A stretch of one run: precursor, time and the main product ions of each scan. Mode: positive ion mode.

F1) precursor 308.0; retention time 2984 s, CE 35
# | peak_mz | Abundance
1 | 175.0 | 87
2 | 202.0 | 288
3 | 208.1 | 86
4 | 209.1 | 96
5 | 244.1 | 894
6 | 245.1 | 130
7 | 266.0 | 565
8 | 280.0 | 999

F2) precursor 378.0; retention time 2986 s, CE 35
# | peak_mz | Abundance
1 | 310.0 | 999

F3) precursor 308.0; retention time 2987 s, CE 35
# | peak_mz | Abundance
1 | 175.0 | 95
2 | 202.1 | 289
3 | 208.1 | 79
4 | 209.1 | 99
5 | 244.1 | 954
6 | 245.1 | 132
7 | 265.9 | 558
8 | 280.0 | 999

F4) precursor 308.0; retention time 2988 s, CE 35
# | peak_mz | Abundance
1 | 175.0 | 82
2 | 202.0 | 287
3 | 208.1 | 75
4 | 209.2 | 97
5 | 244.1 | 897
6 | 245.1 | 115
7 | 266.0 | 535
8 | 280.0 | 999

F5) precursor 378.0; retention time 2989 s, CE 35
# | peak_mz | Abundance
1 | 309.9 | 999

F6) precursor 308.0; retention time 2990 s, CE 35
# | peak_mz | Abundance
1 | 175.1 | 81
2 | 202.0 | 283
3 | 208.1 | 74
4 | 209.2 | 89
5 | 244.1 | 867
6 | 245.1 | 134
7 | 266.0 | 558
8 | 280.0 | 999

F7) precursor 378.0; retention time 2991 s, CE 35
# | peak_mz | Abundance
1 | 310.0 | 999

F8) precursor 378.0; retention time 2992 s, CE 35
# | peak_mz | Abundance
1 | 310.0 | 999

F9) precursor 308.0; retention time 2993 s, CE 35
# | peak_mz | Abundance
1 | 175.0 | 96
2 | 202.0 | 279
3 | 208.1 | 77
4 | 209.2 | 99
5 | 244.1 | 870
6 | 245.1 | 133
7 | 266.0 | 568
8 | 280.0 | 999

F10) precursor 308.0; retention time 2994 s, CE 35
# | peak_mz | Abundance
1 | 175.1 | 72
2 | 202.0 | 277
3 | 208.1 | 79
4 | 209.2 | 82
5 | 244.1 | 863
6 | 245.1 | 121
7 | 265.9 | 541
8 | 280.0 | 999

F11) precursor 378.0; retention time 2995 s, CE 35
# | peak_mz | Abundance
1 | 310.0 | 999

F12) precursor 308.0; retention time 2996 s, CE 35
# | peak_mz | Abundance
1 | 175.0 | 84
2 | 180.1 | 42
3 | 202.1 | 289
4 | 208.1 | 77
5 | 209.2 | 90
6 | 244.1 | 894
7 | 245.1 | 125
8 | 265.9 | 559
9 | 280.1 | 999

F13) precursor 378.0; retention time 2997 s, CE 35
# | peak_mz | Abundance
1 | 310.0 | 999

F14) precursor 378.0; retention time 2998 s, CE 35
# | peak_mz | Abundance
1 | 309.9 | 999

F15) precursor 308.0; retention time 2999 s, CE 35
# | peak_mz | Abundance
1 | 175.0 | 93
2 | 202.0 | 316
3 | 208.1 | 78
4 | 209.2 | 97
5 | 244.1 | 919
6 | 245.1 | 110
7 | 266.0 | 555
8 | 280.1 | 999

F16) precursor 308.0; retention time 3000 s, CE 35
# | peak_mz | Abundance
1 | 175.1 | 88
2 | 202.0 | 275
3 | 208.1 | 72
4 | 209.1 | 98
5 | 244.0 | 849
6 | 245.1 | 120
7 | 265.9 | 520
8 | 280.0 | 999

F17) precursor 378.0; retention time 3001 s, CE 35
# | peak_mz | Abundance
1 | 310.0 | 999

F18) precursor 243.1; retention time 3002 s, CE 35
# | peak_mz | Abundance
1 | 132.2 | 56
2 | 172.4 | 60
3 | 180.1 | 59
4 | 186.5 | 41
5 | 194.1 | 121
6 | 201.1 | 88
7 | 202.1 | 999
8 | 205.1 | 103
9 | 207.9 | 92
10 | 209.1 | 99
11 | 216.0 | 206
12 | 225.2 | 40
13 | 226.2 | 749
14 | 233.6 | 122

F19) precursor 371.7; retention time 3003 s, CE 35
# | peak_mz | Abundance
1 | 177.2 | 999
2 | 179.3 | 306
3 | 221.4 | 214
4 | 227.7 | 584
5 | 235.5 | 239
6 | 249.0 | 332
7 | 254.1 | 306
8 | 257.2 | 110
9 | 283.6 | 111
10 | 286.2 | 176
11 | 310.9 | 254
12 | 311.8 | 373
13 | 325.1 | 104
14 | 326.1 | 470
15 | 328.0 | 94
16 | 330.0 | 651
17 | 332.2 | 278
18 | 338.0 | 185
19 | 341.4 | 163
20 | 345.4 | 362
21 | 353.1 | 331
22 | 354.0 | 146

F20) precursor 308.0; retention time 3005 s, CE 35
# | peak_mz | Abundance
1 | 175.1 | 84
2 | 202.0 | 270
3 | 208.1 | 70
4 | 209.2 | 101
5 | 244.1 | 878
6 | 245.1 | 108
7 | 265.9 | 533
8 | 280.0 | 999

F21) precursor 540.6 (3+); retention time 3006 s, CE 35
# | peak_mz | Abundance
1 | 349.7 | 53
2 | 372.4 | 43
3 | 440.3 | 114
4 | 467.2 | 73
5 | 483.3 | 414
6 | 484.0 | 91
7 | 484.9 | 63
8 | 489.4 | 56
9 | 490.4 | 43
10 | 491.2 | 57
11 | 506.0 | 127
12 | 509.8 | 167
13 | 512.3 | 70
14 | 525.6 | 471
15 | 527.5 | 47
16 | 528.9 | 86
17 | 531.5 | 48
18 | 572.3 | 48
19 | 626.5 | 87
20 | 671.8 | 63
21 | 736.4 | 999
22 | 737.0 | 64
23 | 872.6 | 79
24 | 936.3 | 45

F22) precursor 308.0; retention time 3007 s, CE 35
# | peak_mz | Abundance
1 | 175.0 | 88
2 | 180.1 | 42
3 | 202.0 | 301
4 | 208.1 | 89
5 | 209.1 | 99
6 | 244.1 | 909
7 | 245.1 | 125
8 | 266.0 | 509
9 | 280.0 | 999

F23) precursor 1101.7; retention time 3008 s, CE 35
# | peak_mz | Abundance
1 | 339.2 | 47
2 | 485.3 | 168
3 | 486.3 | 74
4 | 607.4 | 105
5 | 647.3 | 267
6 | 665.3 | 999
7 | 891.5 | 64
8 | 892.5 | 80
9 | 970.5 | 69
10 | 988.5 | 54
11 | 1043.4 | 168
12 | 1083.6 | 275

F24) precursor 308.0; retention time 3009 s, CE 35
# | peak_mz | Abundance
1 | 175.1 | 89
2 | 202.1 | 304
3 | 208.1 | 88
4 | 209.1 | 94
5 | 244.1 | 900
6 | 245.1 | 133
7 | 266.0 | 445
8 | 280.0 | 999

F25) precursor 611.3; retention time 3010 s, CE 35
# | peak_mz | Abundance
1 | 195.1 | 155
2 | 196.1 | 92
3 | 236.1 | 62
4 | 237.2 | 48
5 | 365.2 | 72
6 | 366.2 | 114
7 | 367.2 | 93
8 | 368.2 | 85
9 | 369.2 | 101
10 | 370.3 | 79
11 | 397.2 | 413
12 | 398.2 | 822
13 | 399.3 | 614
14 | 436.3 | 75
15 | 437.2 | 113
16 | 438.3 | 113
17 | 448.2 | 322
18 | 449.2 | 999
19 | 450.2 | 751
20 | 578.3 | 178
21 | 579.3 | 328
22 | 593.3 | 60

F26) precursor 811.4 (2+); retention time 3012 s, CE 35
# | peak_mz | Abundance
1 | 666.5 | 143
2 | 680.3 | 502
3 | 681.0 | 164
4 | 722.8 | 120
5 | 723.5 | 74
6 | 728.1 | 66
7 | 736.8 | 999
8 | 737.5 | 265
9 | 788.3 | 180
10 | 789.0 | 79
11 | 793.7 | 117
12 | 1066.5 | 74
13 | 1164.5 | 88
14 | 1165.5 | 216
15 | 1166.6 | 62
16 | 1222.6 | 70

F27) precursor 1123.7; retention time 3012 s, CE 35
# | peak_mz | Abundance
1 | 994.6 | 69
2 | 1065.6 | 999
3 | 1105.7 | 244

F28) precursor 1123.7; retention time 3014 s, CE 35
# | peak_mz | Abundance
1 | 994.6 | 73
2 | 1065.6 | 999
3 | 1105.7 | 235

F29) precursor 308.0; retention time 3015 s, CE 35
# | peak_mz | Abundance
1 | 175.0 | 103
2 | 202.0 | 329
3 | 208.1 | 84
4 | 209.1 | 99
5 | 244.1 | 948
6 | 245.1 | 155
7 | 265.9 | 390
8 | 280.0 | 999

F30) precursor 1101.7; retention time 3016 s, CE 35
# | peak_mz | Abundance
1 | 339.1 | 62
2 | 485.3 | 163
3 | 486.3 | 76
4 | 607.3 | 93
5 | 647.3 | 310
6 | 665.3 | 999
7 | 891.5 | 83
8 | 892.5 | 59
9 | 970.5 | 56
10 | 988.5 | 45
11 | 1043.5 | 185
12 | 1083.5 | 305

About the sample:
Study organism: Hevea brasiliensis
Instrument: LTQ-FT (Thermo Fisher Scientific)
This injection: tissue: leaf; isolate: KDRI2022_MSR1_SSP002; organism: Hevea brasiliensis
Title: Hevea brasiliensis leaf metabolite analysis
